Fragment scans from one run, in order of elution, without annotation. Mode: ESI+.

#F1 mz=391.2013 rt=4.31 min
[
110.0415	4
120.0544	5
129.0752	4
155.0561	3
177.1050	3
209.0414	4
222.9979	3
373.1758	5
389.2115	20
391.2010	100
]

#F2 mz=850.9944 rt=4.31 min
[
169.1113	50
183.1281	33
211.1262	38
231.1544	46
338.1257	28
409.2000	47
437.1980	100
441.3029	46
550.2809	33
607.3073	28
]

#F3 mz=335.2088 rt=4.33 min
[
70.0292	7
84.0485	4
123.0892	4
129.0753	4
130.0379	5
130.9730	10
317.1954	5
333.1554	20
333.1900	12
335.2082	100
]

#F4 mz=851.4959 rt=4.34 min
[
86.0641	37
169.1107	39
211.1257	46
231.1533	59
338.1250	43
360.1806	28
409.2008	46
437.1986	100
441.3021	44
550.2836	39
]

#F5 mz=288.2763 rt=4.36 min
[
70.0293	20
71.0508	8
85.0672	7
88.0423	22
106.0568	38
110.0435	12
113.0307	15
130.9755	7
166.9982	7
288.2763	100
]

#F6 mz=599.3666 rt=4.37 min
[
70.0300	5
86.0644	6
110.0415	7
127.0593	6
129.0751	12
169.1127	5
171.0543	8
299.2460	100
300.2492	31
301.1030	9
]

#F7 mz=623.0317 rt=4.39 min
[
331.9438	13
393.9631	25
413.9702	17
415.9661	14
455.9825	20
475.9896	25
477.9844	39
540.0032	100
558.0143	33
623.0309	83
]

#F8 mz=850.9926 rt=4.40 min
[
169.1117	55
183.1279	30
211.1246	48
231.1532	50
338.1258	39
409.2011	40
437.1971	100
441.2983	39
532.2093	28
550.2814	26
]

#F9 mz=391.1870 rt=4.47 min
[
154.9925	8
211.0600	33
227.0568	9
318.1166	14
335.1222	23
359.1584	52
360.1601	16
374.1829	100
375.1868	27
391.1864	97
]

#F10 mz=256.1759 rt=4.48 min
[
98.0297	100
98.9449	8
99.0154	16
100.0451	17
111.0145	14
126.0267	34
128.0428	8
130.9745	39
138.0665	8
148.9884	24
]

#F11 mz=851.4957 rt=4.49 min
[
86.0633	26
169.1117	52
211.1238	23
231.1541	50
338.1206	24
360.1833	30
409.2015	46
437.1984	100
441.3027	33
550.2849	36
]

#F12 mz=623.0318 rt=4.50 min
[
331.9431	12
393.9635	25
413.9701	14
415.9659	13
455.9828	20
475.9896	24
477.9856	36
540.0038	100
558.0145	33
623.0316	76
]

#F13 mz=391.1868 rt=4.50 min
[
154.9924	10
211.0602	35
227.0575	11
318.1175	13
335.1214	23
359.1588	59
360.1628	11
374.1826	100
375.1860	36
391.1880	96
]

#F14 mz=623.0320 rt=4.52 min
[
331.9440	14
393.9637	24
413.9709	15
415.9668	14
455.9826	22
475.9898	23
477.9848	40
540.0040	100
558.0151	35
623.0319	85
]

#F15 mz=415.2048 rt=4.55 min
[
91.0227	5
107.0564	12
117.0415	2
119.0575	100
120.0610	14
135.0543	16
136.0565	2
]

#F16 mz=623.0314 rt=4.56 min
[
331.9431	12
393.9635	27
413.9704	16
415.9669	14
455.9820	21
475.9901	25
477.9846	41
540.0038	100
558.0142	34
623.0313	92
]

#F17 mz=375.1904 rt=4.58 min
[
179.0312	8
211.0603	20
302.1217	7
319.1249	12
343.1630	61
344.1662	17
358.1870	96
359.1903	28
360.1876	6
375.1902	100
]

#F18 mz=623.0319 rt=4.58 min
[
331.9440	11
393.9634	23
413.9704	14
415.9649	13
455.9832	21
475.9886	21
477.9846	40
540.0035	100
558.0146	32
623.0306	84
]

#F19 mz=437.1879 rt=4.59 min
[
358.1873	9
375.1912	17
397.1733	100
398.1774	24
399.1751	6
415.1830	22
416.1874	5
421.1780	11
421.6831	5
437.1872	55
]

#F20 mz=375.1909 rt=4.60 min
[
179.0313	11
211.0601	19
302.1218	8
319.1250	11
343.1630	75
344.1664	21
358.1870	100
359.1904	29
360.1877	7
375.1902	87
]

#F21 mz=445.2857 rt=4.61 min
[
72.0461	23
86.0632	6
110.0426	2
132.0762	3
186.1281	100
187.1315	21
214.1259	18
215.1277	2
358.1898	3
375.1906	4
]

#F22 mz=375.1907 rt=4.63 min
[
179.0313	10
211.0602	20
302.1216	8
319.1252	11
343.1631	73
344.1664	20
358.1871	100
359.1903	30
360.1877	7
375.1903	93
]

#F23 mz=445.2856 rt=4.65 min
[
72.0457	24
84.0487	4
86.0636	6
120.0541	5
186.1275	100
187.1325	11
214.1254	12
287.1047	5
327.2781	7
369.1867	6
]

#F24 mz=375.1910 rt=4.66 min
[
179.0313	11
195.0646	7
211.0604	20
302.1213	7
319.1255	10
343.1631	78
344.1664	21
358.1871	100
359.1905	28
375.1906	84
]

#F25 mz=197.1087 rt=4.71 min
[
70.0302	51
77.0048	26
91.0224	43
98.0285	49
105.0047	75
119.0211	42
124.0850	45
154.0493	100
169.1108	29
197.1071	35
]

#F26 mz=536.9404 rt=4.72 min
[
70.0300	29
120.0521	21
129.0746	36
136.0497	28
226.1371	25
255.2170	100
263.1226	81
443.1770	21
461.1833	83
479.1913	26
]

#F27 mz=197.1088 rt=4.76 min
[
70.0302	39
91.0215	21
98.0291	49
105.0034	39
119.0206	23
124.0855	39
153.0413	14
154.0500	100
169.1106	18
197.1081	29
]

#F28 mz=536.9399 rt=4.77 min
[
129.0756	5
226.1376	5
263.1227	11
405.1559	6
443.1719	14
461.1835	100
462.1853	15
463.1862	7
479.1954	24
480.1977	5
]

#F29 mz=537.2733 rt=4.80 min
[
70.0289	10
120.0531	9
129.0761	9
169.1126	11
263.1242	23
423.1620	11
443.1711	17
461.1838	100
462.1868	27
479.1942	26
]

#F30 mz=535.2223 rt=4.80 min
[
129.0752	30
226.1389	17
263.1246	38
405.1580	17
423.1668	26
443.1741	17
461.1838	100
462.1875	32
479.1921	32
533.3766	36
]

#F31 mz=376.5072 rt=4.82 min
[
130.9755	3
148.9874	2
223.0293	3
255.2168	100
256.2200	18
320.2450	2
358.1877	2
374.3183	11
]

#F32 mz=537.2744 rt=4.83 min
[
70.0295	15
120.0537	16
129.0751	20
169.1120	15
226.1350	16
263.1259	40
443.1740	24
461.1832	100
462.1848	20
479.1918	27
]

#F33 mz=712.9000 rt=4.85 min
[
86.0637	45
129.0745	25
189.0667	22
194.9821	24
201.1024	50
231.0636	100
284.1479	24
286.1268	25
302.1057	43
417.1385	52
]

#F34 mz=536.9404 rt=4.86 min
[
70.0301	12
129.0762	16
169.1115	10
226.1386	8
263.1256	19
443.1731	28
461.1823	100
462.1844	21
463.1868	9
479.1948	25
]

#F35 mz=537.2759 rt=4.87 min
[
70.0299	34
129.0765	11
136.0527	12
169.1109	14
263.1253	32
443.1728	26
461.1829	100
462.1842	23
479.1940	32
534.3822	10
]

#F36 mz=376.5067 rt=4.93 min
[
84.0470	4
129.0730	4
130.9757	12
148.9876	10
223.0321	16
255.2173	100
256.2208	14
318.2277	12
358.1840	5
374.3178	8
]

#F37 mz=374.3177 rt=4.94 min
[
110.0416	12
120.0514	6
129.0747	5
130.9767	23
166.9992	5
223.0332	8
255.2166	100
256.2220	19
343.1656	5
358.1868	10
]

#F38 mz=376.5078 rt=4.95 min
[
70.0286	12
129.0743	9
130.9756	29
148.9888	47
223.0311	16
255.2171	100
256.2205	15
269.2346	12
318.2282	21
358.1890	17
]

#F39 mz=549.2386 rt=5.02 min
[
211.1244	13
229.1378	14
419.1722	21
437.1832	21
457.1888	31
475.2006	100
476.2018	33
477.2013	12
493.2109	28
547.3553	53
]

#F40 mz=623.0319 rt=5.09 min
[
331.9434	13
393.9641	24
413.9713	15
415.9660	14
455.9827	21
475.9893	23
477.9853	40
540.0040	100
558.0150	34
623.0312	77
]

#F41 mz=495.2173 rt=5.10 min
[
70.0304	8
105.0036	100
154.9924	8
211.0594	17
419.1726	8
437.1734	8
439.1514	34
440.1512	10
475.1946	11
495.2151	100
]

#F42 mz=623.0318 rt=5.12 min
[
331.9429	13
393.9634	26
413.9706	17
415.9650	14
455.9826	21
475.9899	24
477.9860	36
540.0039	100
558.0155	35
623.0315	78
]

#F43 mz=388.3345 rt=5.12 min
[
110.0418	4
119.0578	8
120.0536	5
130.9753	7
255.2163	61
256.2191	7
269.2338	100
270.2375	25
271.2392	6
388.3309	8
]

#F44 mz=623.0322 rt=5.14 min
[
331.9446	13
393.9636	23
413.9705	15
415.9666	13
455.9828	20
475.9901	23
477.9856	38
540.0035	100
558.0154	30
623.0316	75
]

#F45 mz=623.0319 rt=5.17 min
[
331.9435	13
393.9631	23
413.9695	15
415.9663	13
455.9815	20
475.9894	23
477.9849	39
540.0033	100
558.0141	32
623.0317	75
]

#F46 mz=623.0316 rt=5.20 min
[
331.9440	12
393.9635	25
413.9706	18
415.9655	15
455.9823	21
475.9887	24
477.9853	40
540.0039	100
558.0152	34
623.0310	80
]

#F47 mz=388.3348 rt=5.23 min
[
86.0638	3
88.0445	4
95.0539	3
114.0626	9
132.0753	70
133.0799	7
150.0890	6
283.2499	100
284.2531	24
388.3326	18
]

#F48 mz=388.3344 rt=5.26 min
[
88.0419	8
114.0631	5
130.9738	6
132.0758	98
133.0805	10
225.0259	7
269.2308	7
283.2496	100
284.2557	19
388.3367	21
]

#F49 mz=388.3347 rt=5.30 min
[
114.0641	13
132.0760	74
223.0456	26
225.0265	51
226.0259	8
227.0213	9
283.2496	100
284.2538	17
299.0477	12
388.3356	11
]

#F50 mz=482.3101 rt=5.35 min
[
70.0307	10
110.0385	4
129.0752	4
135.0939	5
145.0744	5
148.9879	5
245.0924	4
283.2498	100
284.2583	24
]

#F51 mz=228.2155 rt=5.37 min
[
88.0433	16
91.0212	4
95.0553	4
102.0602	10
116.0781	8
210.2000	4
228.2144	100
]

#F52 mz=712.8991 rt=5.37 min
[
86.0637	33
120.0527	24
194.9832	100
201.1031	39
231.0633	84
258.0929	31
302.1060	62
417.1372	49
523.4663	30
537.4856	26
]

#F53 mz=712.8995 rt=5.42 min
[
86.0642	43
194.9827	84
201.1042	61
229.1009	28
231.0630	100
258.0914	32
286.1271	28
302.1039	49
417.1361	59
523.4674	51
]

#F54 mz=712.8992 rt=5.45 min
[
86.0642	24
194.9834	100
201.1037	25
229.1030	22
231.0619	72
286.1265	20
300.1463	18
302.1051	33
417.1354	60
523.4670	35
]

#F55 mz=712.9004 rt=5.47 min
[
86.0650	31
129.0757	17
194.9831	86
201.1031	30
231.0632	100
284.1479	21
302.1042	42
417.1371	54
523.4680	43
537.4899	24
]

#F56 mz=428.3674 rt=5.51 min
[
95.0559	2
97.0701	3
309.2675	100
310.2704	20
311.2759	6
324.3166	2
428.3693	8
]

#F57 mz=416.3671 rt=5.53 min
[
95.0557	3
283.2491	28
284.2500	3
297.2665	100
298.2713	32
299.2725	2
416.3664	7
]

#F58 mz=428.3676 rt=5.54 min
[
95.0518	2
97.0706	3
99.0112	2
309.2668	100
310.2726	28
428.3687	8
]

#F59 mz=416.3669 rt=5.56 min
[
283.2499	100
284.2539	26
285.2565	3
297.2666	69
298.2688	19
299.2689	4
416.3641	7
]

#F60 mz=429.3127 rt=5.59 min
[
99.0139	4
309.2642	23
310.2679	8
311.2833	6
429.3122	100
]

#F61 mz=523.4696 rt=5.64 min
[
95.0552	16
98.9534	9
109.0713	12
123.0865	7
137.1072	6
355.3120	100
356.3131	21
520.2596	19
521.3101	15
523.4694	23
]

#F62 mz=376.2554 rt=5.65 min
[
86.0263	24
98.0289	18
117.0421	29
119.0571	55
131.0588	29
145.0762	100
157.0780	21
159.0933	82
185.1116	37
376.2549	53
]

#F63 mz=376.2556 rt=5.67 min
[
86.0270	15
117.0417	26
119.0576	45
131.0589	14
145.0766	100
146.0806	13
159.0940	38
160.0965	7
171.0945	5
185.1108	5
]

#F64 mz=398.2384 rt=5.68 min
[
110.0434	2
121.0733	2
283.2489	4
395.1569	3
398.2378	100
]

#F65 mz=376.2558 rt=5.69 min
[
86.0268	15
117.0416	25
119.0578	50
120.0604	7
131.0590	15
145.0766	100
146.0798	11
159.0936	49
160.0983	7
171.0958	5
]

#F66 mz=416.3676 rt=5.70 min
[
88.0437	8
114.0623	8
132.0758	78
133.0784	6
150.0899	8
251.0300	7
283.2502	5
311.2831	100
312.2876	21
416.3645	19
]

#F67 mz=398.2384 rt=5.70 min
[
283.2502	5
297.2744	3
396.2227	3
398.2379	100
]

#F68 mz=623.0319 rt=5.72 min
[
331.9439	12
393.9630	22
413.9709	16
415.9653	12
455.9825	20
475.9892	22
477.9851	40
540.0038	100
558.0154	32
623.0312	80
]

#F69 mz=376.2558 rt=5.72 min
[
86.0276	9
117.0417	22
119.0577	64
120.0607	7
131.0587	12
145.0765	100
146.0809	15
159.0935	48
160.0981	6
185.1123	6
]

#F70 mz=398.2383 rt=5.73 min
[
283.2477	5
297.2668	3
398.2379	100
]

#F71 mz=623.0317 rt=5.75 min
[
331.9438	12
393.9620	22
413.9699	15
415.9667	14
455.9828	21
475.9898	22
477.9849	39
540.0042	100
558.0153	30
623.0318	79
]

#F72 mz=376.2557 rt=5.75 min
[
86.0278	17
91.0224	6
117.0416	19
119.0578	93
120.0609	9
131.0594	16
145.0766	100
146.0803	12
159.0937	49
160.0986	8
]

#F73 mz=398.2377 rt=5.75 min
[
217.1028	5
229.1388	5
283.2509	10
297.2666	8
340.3441	5
398.2383	100
]

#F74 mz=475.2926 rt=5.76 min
[
251.0307	100
252.0332	16
269.0435	3
307.0967	87
308.1024	18
311.2819	5
325.1123	3
363.1628	56
364.1662	9
365.1731	3
]

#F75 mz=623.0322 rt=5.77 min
[
331.9428	13
393.9635	22
413.9704	15
415.9648	15
455.9821	20
475.9892	23
477.9848	39
540.0038	100
558.0155	34
623.0326	86
]

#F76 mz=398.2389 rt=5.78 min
[
131.0610	16
283.2491	30
398.2409	100
]

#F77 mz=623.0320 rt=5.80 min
[
331.9437	13
393.9641	24
413.9707	18
415.9660	13
455.9825	20
475.9898	23
477.9858	41
540.0047	100
558.0148	35
623.0320	82
]

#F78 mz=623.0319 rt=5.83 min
[
331.9435	12
393.9637	22
413.9698	13
415.9664	14
455.9837	20
475.9900	23
477.9852	38
540.0039	100
558.0150	33
623.0319	76
]

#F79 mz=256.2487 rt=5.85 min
[
74.0242	2
88.0439	13
97.0698	2
102.0593	6
116.0794	4
130.9719	3
172.1478	2
186.1684	2
256.2482	100
]

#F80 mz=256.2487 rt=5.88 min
[
86.0279	3
88.0439	13
95.0554	2
97.0702	3
102.0620	13
116.0771	5
130.0958	4
158.1315	2
172.1461	2
256.2486	100
]

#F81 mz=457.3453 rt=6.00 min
[
152.0470	3
180.0443	3
455.2183	2
457.3447	100
]

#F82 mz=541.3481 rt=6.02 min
[
95.0549	7
98.9535	9
109.0699	4
123.0914	3
154.9867	12
172.9986	13
284.2838	5
311.2839	3
369.3267	100
370.3293	34
]

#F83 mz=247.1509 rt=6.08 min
[
70.0307	5
98.0275	7
107.0299	7
120.0545	13
124.0596	100
148.0631	32
154.0486	9
165.0903	10
]

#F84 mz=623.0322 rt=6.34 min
[
331.9438	14
393.9643	21
413.9697	14
415.9671	13
455.9826	21
475.9905	23
477.9840	41
540.0040	100
558.0155	36
623.0319	85
]

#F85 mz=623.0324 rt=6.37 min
[
331.9446	15
393.9632	28
413.9704	19
415.9660	16
455.9828	22
475.9892	27
477.9860	44
540.0042	100
558.0161	38
623.0323	85
]

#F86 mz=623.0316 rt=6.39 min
[
331.9441	12
393.9639	28
413.9701	14
415.9659	14
455.9826	21
475.9893	25
477.9846	38
540.0041	100
558.0149	33
623.0312	84
]

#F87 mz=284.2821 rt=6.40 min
[
83.0555	2
88.0431	10
102.0615	7
116.0788	3
121.0744	2
125.0654	3
284.2817	100
]

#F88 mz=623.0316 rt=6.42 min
[
331.9437	13
393.9626	23
413.9699	15
415.9652	12
455.9825	20
475.9887	23
477.9850	41
540.0035	100
558.0143	34
623.0313	75
]

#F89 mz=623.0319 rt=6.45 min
[
331.9436	12
393.9640	22
413.9707	15
415.9665	14
455.9826	19
475.9898	22
477.9849	41
540.0037	100
558.0151	36
623.0319	80
]

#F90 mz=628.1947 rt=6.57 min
[
223.0459	41
225.0258	35
284.9970	44
299.0487	64
300.0512	17
355.0605	100
356.0618	46
357.0609	18
359.0189	23
360.0211	13
]

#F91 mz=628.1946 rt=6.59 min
[
223.0460	40
225.0259	27
281.0367	15
284.9969	43
299.0502	44
300.0510	16
355.0606	100
356.0642	35
357.0596	22
359.0195	22
]

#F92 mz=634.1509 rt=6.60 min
[
299.0471	14
300.0502	14
301.0479	17
356.0632	15
357.0592	29
358.0609	27
359.0494	11
361.0175	11
362.0178	12
634.1495	100
]

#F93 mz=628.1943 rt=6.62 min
[
223.0471	58
225.0258	41
281.0388	20
284.9951	55
299.0504	75
355.0602	100
356.0602	36
357.0572	31
359.0193	35
625.0346	22
]

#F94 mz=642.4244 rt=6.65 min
[
89.0272	3
133.0620	2
144.0538	3
166.0665	3
221.1207	3
283.2526	2
377.2063	2
421.2360	2
523.4675	2
642.4244	100
]

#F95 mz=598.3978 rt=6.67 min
[
89.0274	2
133.0606	5
144.0513	2
166.0669	2
177.0907	2
595.2618	2
595.3023	1
595.3749	1
596.5962	4
598.3981	100
]

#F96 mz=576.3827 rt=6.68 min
[
89.0277	2
133.0596	3
144.0508	2
166.0656	2
177.0901	1
188.0840	1
419.2237	1
574.3683	1
576.3828	100
]

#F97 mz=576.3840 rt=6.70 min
[
89.0282	3
133.0604	3
144.0523	2
166.0663	1
177.0923	2
188.0800	2
333.1771	1
573.0279	1
576.3821	100
]

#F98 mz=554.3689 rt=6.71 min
[
89.0277	2
133.0583	3
144.0525	2
188.0813	2
229.1392	7
326.1948	3
551.4985	4
551.6313	5
552.3745	2
554.3690	100
]

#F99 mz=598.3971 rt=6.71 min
[
89.0258	4
124.0576	5
133.0591	6
144.0534	7
310.3004	3
311.2819	6
311.3042	6
312.3118	8
596.5985	10
598.3950	100
]

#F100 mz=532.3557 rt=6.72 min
[
133.0601	2
177.0867	2
361.1825	6
377.1820	3
417.2480	5
418.2491	2
421.2275	2
473.3136	3
495.2930	4
532.3558	100
]

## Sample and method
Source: Staphylococcus sp.
Instrument: impact HD
Preparation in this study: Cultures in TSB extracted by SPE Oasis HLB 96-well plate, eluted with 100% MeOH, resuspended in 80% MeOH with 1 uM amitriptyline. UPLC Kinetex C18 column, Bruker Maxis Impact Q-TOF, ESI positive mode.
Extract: SPE HLB, 100% MeOH elution
Material: culture extract of skin isolate
Setting: human skin isolate
Medium: TSB
Study: Human Skin Microbiome Isolates
